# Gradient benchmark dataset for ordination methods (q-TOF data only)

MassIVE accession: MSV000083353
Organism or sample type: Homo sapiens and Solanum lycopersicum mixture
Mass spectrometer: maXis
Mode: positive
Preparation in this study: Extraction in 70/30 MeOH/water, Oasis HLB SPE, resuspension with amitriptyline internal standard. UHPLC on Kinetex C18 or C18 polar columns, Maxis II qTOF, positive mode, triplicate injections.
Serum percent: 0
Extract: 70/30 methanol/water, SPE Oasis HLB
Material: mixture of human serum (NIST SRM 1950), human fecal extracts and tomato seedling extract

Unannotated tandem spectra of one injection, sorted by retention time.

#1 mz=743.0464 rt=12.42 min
mz 169.023 intens 8
mz 184.074 intens 50
mz 233.225 intens 12
mz 247.243 intens 7
mz 250.253 intens 17
mz 262.253 intens 100
mz 263.256 intens 25
mz 280.266 intens 13
mz 354.189 intens 8
mz 355.202 intens 13
mz 357.197 intens 18
mz 369.211 intens 9
mz 408.243 intens 9
mz 414.217 intens 20
mz 416.212 intens 19
mz 424.238 intens 13
mz 426.240 intens 10
mz 440.224 intens 9
mz 516.483 intens 24
mz 517.481 intens 17
mz 534.490 intens 17
mz 609.423 intens 10
mz 627.473 intens 9
mz 628.469 intens 12
mz 629.464 intens 10
mz 630.510 intens 8
mz 739.554 intens 31
mz 740.533 intens 12

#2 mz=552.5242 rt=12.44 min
mz 105.068 intens 8
mz 107.084 intens 10
mz 109.100 intens 13
mz 119.089 intens 10
mz 121.100 intens 13
mz 133.101 intens 23
mz 135.114 intens 15
mz 143.084 intens 12
mz 145.101 intens 24
mz 146.104 intens 8
mz 147.120 intens 9
mz 157.104 intens 7
mz 159.119 intens 18
mz 161.130 intens 7
mz 169.105 intens 7
mz 171.118 intens 8
mz 175.145 intens 19
mz 176.157 intens 9
mz 179.082 intens 7
mz 197.134 intens 7
mz 241.202 intens 9
mz 245.224 intens 7
mz 250.254 intens 10
mz 251.259 intens 7
mz 262.252 intens 100
mz 263.254 intens 23
mz 280.262 intens 11
mz 550.636 intens 7

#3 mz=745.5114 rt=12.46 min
mz 121.097 intens 11
mz 148.987 intens 9
mz 184.073 intens 100
mz 245.229 intens 12
mz 262.250 intens 66
mz 263.260 intens 32
mz 280.193 intens 9
mz 305.119 intens 8
mz 306.311 intens 13
mz 307.231 intens 17
mz 311.269 intens 11
mz 313.283 intens 8
mz 324.321 intens 9
mz 354.191 intens 8
mz 355.199 intens 12
mz 381.155 intens 10
mz 414.219 intens 19
mz 426.220 intens 8
mz 447.292 intens 9
mz 491.263 intens 68
mz 492.269 intens 26
mz 495.297 intens 45
mz 496.299 intens 19
mz 516.475 intens 14
mz 534.491 intens 18
mz 550.536 intens 28
mz 623.423 intens 11
mz 696.526 intens 10

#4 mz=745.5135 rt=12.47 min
mz 97.030 intens 5
mz 121.101 intens 7
mz 173.133 intens 4
mz 184.074 intens 44
mz 185.073 intens 4
mz 243.095 intens 5
mz 262.255 intens 7
mz 273.186 intens 4
mz 307.223 intens 8
mz 311.257 intens 6
mz 491.263 intens 100
mz 492.266 intens 28
mz 493.263 intens 10
mz 495.294 intens 64
mz 496.297 intens 10
mz 550.516 intens 17
mz 551.531 intens 10
mz 568.538 intens 6

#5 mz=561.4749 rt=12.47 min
mz 95.084 intens 10
mz 107.086 intens 9
mz 109.100 intens 23
mz 121.100 intens 10
mz 123.116 intens 12
mz 125.097 intens 8
mz 135.118 intens 14
mz 145.098 intens 10
mz 147.113 intens 14
mz 149.136 intens 10
mz 159.120 intens 11
mz 187.145 intens 14
mz 205.193 intens 9
mz 215.180 intens 31
mz 219.211 intens 14
mz 233.185 intens 14
mz 247.131 intens 32
mz 303.158 intens 27
mz 307.228 intens 32
mz 308.233 intens 11
mz 309.237 intens 10
mz 311.255 intens 40
mz 312.260 intens 12
mz 313.273 intens 9
mz 375.325 intens 8
mz 543.439 intens 24
mz 544.452 intens 10
mz 559.393 intens 100

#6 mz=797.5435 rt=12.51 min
mz 165.087 intens 9
mz 184.074 intens 48
mz 193.087 intens 10
mz 239.131 intens 10
mz 517.278 intens 17
mz 518.263 intens 15
mz 519.288 intens 28
mz 520.293 intens 14
mz 538.526 intens 26
mz 539.529 intens 20
mz 795.422 intens 10
mz 795.501 intens 100

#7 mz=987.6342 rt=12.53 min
mz 190.900 intens 28
mz 681.344 intens 100
mz 709.365 intens 52
mz 820.593 intens 24
mz 825.548 intens 32

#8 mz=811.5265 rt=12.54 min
mz 184.074 intens 100
mz 185.073 intens 5
mz 306.275 intens 4
mz 533.268 intens 10
mz 534.271 intens 4
mz 635.476 intens 5
mz 808.571 intens 7

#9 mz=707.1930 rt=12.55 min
mz 109.099 intens 6
mz 119.085 intens 5
mz 135.114 intens 5
mz 173.124 intens 4
mz 175.154 intens 4
mz 184.074 intens 100
mz 185.075 intens 7
mz 185.099 intens 4
mz 223.064 intens 10
mz 225.061 intens 13
mz 253.176 intens 5
mz 259.200 intens 5
mz 299.074 intens 4
mz 300.059 intens 7
mz 301.064 intens 8
mz 355.072 intens 13
mz 356.068 intens 7
mz 357.061 intens 14
mz 359.027 intens 7
mz 360.044 intens 6
mz 361.026 intens 6
mz 362.026 intens 4
mz 372.105 intens 5
mz 431.089 intens 4
mz 595.481 intens 10

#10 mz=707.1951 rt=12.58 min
mz 167.059 intens 19
mz 184.073 intens 76
mz 223.063 intens 48
mz 224.063 intens 18
mz 225.053 intens 31
mz 226.052 intens 15
mz 227.035 intens 20
mz 285.008 intens 41
mz 286.015 intens 25
mz 287.011 intens 21
mz 299.060 intens 49
mz 300.069 intens 28
mz 301.060 intens 39
mz 302.061 intens 15
mz 355.072 intens 67
mz 356.069 intens 53
mz 357.070 intens 100
mz 358.069 intens 42
mz 359.031 intens 48
mz 359.065 intens 18
mz 360.031 intens 25
mz 361.025 intens 53
mz 371.106 intens 16
mz 372.100 intens 17
mz 373.099 intens 18
mz 431.086 intens 20
mz 432.087 intens 16
mz 595.467 intens 14

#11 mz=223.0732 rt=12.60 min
mz 132.959 intens 22
mz 155.974 intens 26
mz 162.966 intens 20
mz 164.951 intens 18
mz 169.033 intens 24
mz 171.017 intens 19
mz 188.966 intens 22
mz 190.999 intens 47
mz 192.003 intens 45
mz 207.034 intens 86
mz 208.034 intens 31
mz 209.010 intens 100
mz 210.015 intens 37
mz 211.010 intens 38
mz 214.987 intens 18

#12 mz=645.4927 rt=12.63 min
mz 83.087 intens 18
mz 109.066 intens 15
mz 127.151 intens 16
mz 135.120 intens 17
mz 137.060 intens 23
mz 137.131 intens 29
mz 139.113 intens 31
mz 161.133 intens 23
mz 175.110 intens 18
mz 201.162 intens 19
mz 203.178 intens 29
mz 207.137 intens 16
mz 229.140 intens 16
mz 231.174 intens 28
mz 249.182 intens 33
mz 277.183 intens 88
mz 278.189 intens 20
mz 295.175 intens 17
mz 296.202 intens 21
mz 313.277 intens 34
mz 333.203 intens 100
mz 389.225 intens 81
mz 519.408 intens 21
mz 559.393 intens 26
mz 585.479 intens 16
mz 642.486 intens 16
mz 643.447 intens 17

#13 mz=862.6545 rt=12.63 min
mz 252.268 intens 6
mz 253.277 intens 4
mz 256.261 intens 7
mz 264.269 intens 100
mz 265.273 intens 21
mz 282.277 intens 18
mz 490.491 intens 6
mz 502.493 intens 6
mz 520.512 intens 33
mz 521.508 intens 18
mz 844.615 intens 8

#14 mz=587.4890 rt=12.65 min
mz 95.085 intens 42
mz 109.102 intens 49
mz 119.086 intens 29
mz 121.101 intens 50
mz 123.115 intens 38
mz 133.101 intens 59
mz 135.117 intens 56
mz 145.100 intens 33
mz 147.116 intens 56
mz 149.131 intens 49
mz 161.131 intens 55
mz 163.148 intens 36
mz 173.132 intens 41
mz 175.149 intens 36
mz 215.180 intens 34
mz 217.196 intens 37
mz 231.210 intens 30
mz 261.221 intens 77
mz 273.224 intens 31
mz 307.227 intens 30
mz 309.242 intens 100
mz 311.258 intens 33
mz 335.259 intens 93
mz 337.274 intens 32
mz 495.418 intens 58
mz 513.430 intens 29
mz 569.455 intens 92
mz 570.458 intens 38

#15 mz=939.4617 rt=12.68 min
mz 491.277 intens 6
mz 493.277 intens 8
mz 494.290 intens 4
mz 771.390 intens 7
mz 771.499 intens 100
mz 772.436 intens 8
mz 772.505 intens 40
mz 773.499 intens 19
mz 774.528 intens 4

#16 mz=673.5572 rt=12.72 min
mz 119.089 intens 11
mz 145.104 intens 9
mz 149.129 intens 7
mz 163.037 intens 5
mz 163.148 intens 12
mz 171.112 intens 6
mz 175.147 intens 9
mz 187.151 intens 7
mz 189.163 intens 6
mz 199.150 intens 9
mz 201.165 intens 11
mz 215.180 intens 9
mz 223.165 intens 6
mz 227.140 intens 16
mz 245.155 intens 23
mz 247.243 intens 6
mz 259.167 intens 6
mz 309.213 intens 6
mz 309.257 intens 52
mz 310.263 intens 13
mz 311.273 intens 7
mz 319.234 intens 9
mz 337.253 intens 32
mz 338.253 intens 10
mz 355.262 intens 100
mz 356.266 intens 41
mz 357.272 intens 15
mz 373.267 intens 9

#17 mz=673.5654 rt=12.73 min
mz 145.100 intens 8
mz 199.149 intens 4
mz 201.164 intens 7
mz 213.164 intens 7
mz 215.179 intens 6
mz 227.143 intens 8
mz 245.155 intens 14
mz 309.259 intens 45
mz 310.259 intens 10
mz 319.240 intens 7
mz 337.254 intens 36
mz 338.257 intens 6
mz 355.263 intens 100
mz 356.264 intens 22
mz 357.268 intens 6
mz 373.271 intens 8

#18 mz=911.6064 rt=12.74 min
mz 146.981 intens 58
mz 184.076 intens 60
mz 655.337 intens 100
mz 656.332 intens 70
mz 659.356 intens 68
mz 772.480 intens 82

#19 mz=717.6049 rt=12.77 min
mz 109.098 intens 9
mz 111.077 intens 10
mz 135.112 intens 10
mz 145.099 intens 6
mz 170.026 intens 5
mz 184.074 intens 28
mz 237.114 intens 5
mz 247.241 intens 11
mz 262.247 intens 10
mz 264.269 intens 14
mz 265.266 intens 8
mz 272.257 intens 14
mz 282.281 intens 52
mz 283.284 intens 15
mz 293.215 intens 7
mz 300.294 intens 6
mz 505.393 intens 6
mz 507.411 intens 8
mz 518.490 intens 8
mz 536.505 intens 100
mz 537.507 intens 42
mz 538.501 intens 7
mz 554.509 intens 19
mz 555.520 intens 5
mz 589.481 intens 7
mz 595.482 intens 8
mz 605.472 intens 6
mz 715.477 intens 5

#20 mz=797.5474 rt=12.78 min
mz 335.258 intens 13
mz 519.295 intens 100
mz 520.296 intens 26
mz 521.299 intens 6

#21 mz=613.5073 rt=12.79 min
mz 95.084 intens 20
mz 107.084 intens 21
mz 109.101 intens 34
mz 121.100 intens 36
mz 135.117 intens 40
mz 145.099 intens 29
mz 147.117 intens 47
mz 149.134 intens 28
mz 159.115 intens 45
mz 161.133 intens 34
mz 163.148 intens 25
mz 173.134 intens 55
mz 175.146 intens 34
mz 187.147 intens 23
mz 199.148 intens 21
mz 201.165 intens 21
mz 241.194 intens 28
mz 259.204 intens 54
mz 261.222 intens 73
mz 263.239 intens 26
mz 309.246 intens 21
mz 333.242 intens 31
mz 335.257 intens 100
mz 336.264 intens 31
mz 337.273 intens 44
mz 521.435 intens 26
mz 595.473 intens 49
mz 596.479 intens 32

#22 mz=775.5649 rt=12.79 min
mz 105.068 intens 6
mz 121.101 intens 11
mz 131.085 intens 6
mz 133.100 intens 6
mz 135.117 intens 8
mz 147.115 intens 9
mz 159.113 intens 6
mz 161.133 intens 10
mz 171.118 intens 6
mz 173.132 intens 6
mz 185.131 intens 6
mz 187.148 intens 7
mz 199.149 intens 6
mz 259.204 intens 12
mz 261.223 intens 26
mz 262.224 intens 7
mz 301.216 intens 7
mz 333.241 intens 7
mz 335.257 intens 100
mz 336.262 intens 25
mz 337.274 intens 9
mz 345.244 intens 9
mz 369.244 intens 14
mz 387.250 intens 7
mz 405.256 intens 7
mz 613.476 intens 17
mz 614.483 intens 8
mz 772.504 intens 10

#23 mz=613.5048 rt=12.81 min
mz 95.085 intens 30
mz 107.085 intens 26
mz 109.100 intens 46
mz 119.085 intens 32
mz 121.101 intens 40
mz 123.115 intens 32
mz 131.085 intens 23
mz 133.099 intens 48
mz 135.116 intens 52
mz 145.101 intens 30
mz 147.117 intens 46
mz 149.132 intens 46
mz 159.117 intens 47
mz 161.132 intens 40
mz 163.147 intens 27
mz 173.132 intens 51
mz 175.148 intens 32
mz 187.147 intens 31
mz 259.207 intens 53
mz 261.222 intens 79
mz 333.243 intens 35
mz 335.258 intens 100
mz 336.263 intens 27
mz 337.275 intens 50
mz 521.437 intens 33
mz 539.448 intens 23
mz 595.470 intens 56
mz 596.479 intens 23

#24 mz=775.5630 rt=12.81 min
mz 109.100 intens 6
mz 121.100 intens 9
mz 123.116 intens 6
mz 133.100 intens 9
mz 135.116 intens 6
mz 145.099 intens 5
mz 147.116 intens 7
mz 149.132 intens 7
mz 159.116 intens 7
mz 161.132 intens 8
mz 173.133 intens 11
mz 175.148 intens 5
mz 187.149 intens 6
mz 199.149 intens 5
mz 243.212 intens 5
mz 259.205 intens 7
mz 261.222 intens 22
mz 262.226 intens 6
mz 301.212 intens 7
mz 333.240 intens 6
mz 335.259 intens 100
mz 336.261 intens 24
mz 337.265 intens 8
mz 345.241 intens 6
mz 369.242 intens 9
mz 479.299 intens 6
mz 613.485 intens 18
mz 614.487 intens 7

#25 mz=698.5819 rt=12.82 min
mz 250.254 intens 6
mz 262.253 intens 100
mz 263.256 intens 17
mz 280.265 intens 15
mz 518.493 intens 8

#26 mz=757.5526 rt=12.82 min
mz 93.067 intens 14
mz 95.083 intens 13
mz 105.072 intens 15
mz 107.084 intens 20
mz 109.100 intens 15
mz 119.086 intens 12
mz 121.101 intens 30
mz 131.086 intens 17
mz 133.101 intens 13
mz 135.116 intens 25
mz 137.096 intens 13
mz 145.103 intens 11
mz 149.131 intens 17
mz 159.121 intens 16
mz 161.130 intens 26
mz 175.149 intens 12
mz 184.073 intens 100
mz 199.152 intens 14
mz 261.221 intens 45
mz 277.180 intens 14
mz 277.219 intens 13
mz 293.212 intens 26
mz 301.221 intens 15
mz 335.255 intens 54
mz 336.269 intens 17
mz 369.238 intens 23
mz 387.254 intens 17
mz 531.410 intens 11

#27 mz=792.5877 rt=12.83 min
mz 95.085 intens 5
mz 119.082 intens 5
mz 135.116 intens 6
mz 137.132 intens 5
mz 149.128 intens 5
mz 161.133 intens 5
mz 184.074 intens 10
mz 243.213 intens 5
mz 259.203 intens 5
mz 261.221 intens 20
mz 333.239 intens 5
mz 335.258 intens 100
mz 336.263 intens 20
mz 337.274 intens 7
mz 519.292 intens 14
mz 595.472 intens 10
mz 613.480 intens 8

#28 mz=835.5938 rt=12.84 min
mz 107.081 intens 5
mz 135.116 intens 7
mz 145.103 intens 7
mz 147.115 intens 4
mz 149.133 intens 6
mz 159.117 intens 7
mz 173.134 intens 4
mz 184.075 intens 41
mz 187.149 intens 5
mz 241.198 intens 5
mz 243.211 intens 4
mz 259.206 intens 6
mz 261.220 intens 28
mz 262.227 intens 5
mz 333.238 intens 5
mz 335.256 intens 100
mz 336.261 intens 25
mz 337.270 intens 11
mz 595.470 intens 7
mz 596.485 intens 4
mz 613.491 intens 6

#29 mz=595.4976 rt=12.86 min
mz 79.054 intens 5
mz 105.064 intens 6
mz 135.113 intens 5
mz 136.123 intens 6
mz 149.098 intens 5
mz 189.129 intens 5
mz 199.151 intens 6
mz 203.174 intens 5
mz 282.282 intens 8
mz 283.259 intens 7
mz 309.322 intens 13
mz 310.313 intens 100
mz 311.227 intens 5
mz 311.319 intens 26
mz 312.318 intens 7
mz 313.267 intens 5
mz 317.152 intens 5
mz 327.338 intens 15
mz 340.356 intens 7

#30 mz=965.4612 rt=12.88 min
mz 519.293 intens 15
mz 520.300 intens 9
mz 797.412 intens 6
mz 797.518 intens 100
mz 798.523 intens 43
mz 799.532 intens 16
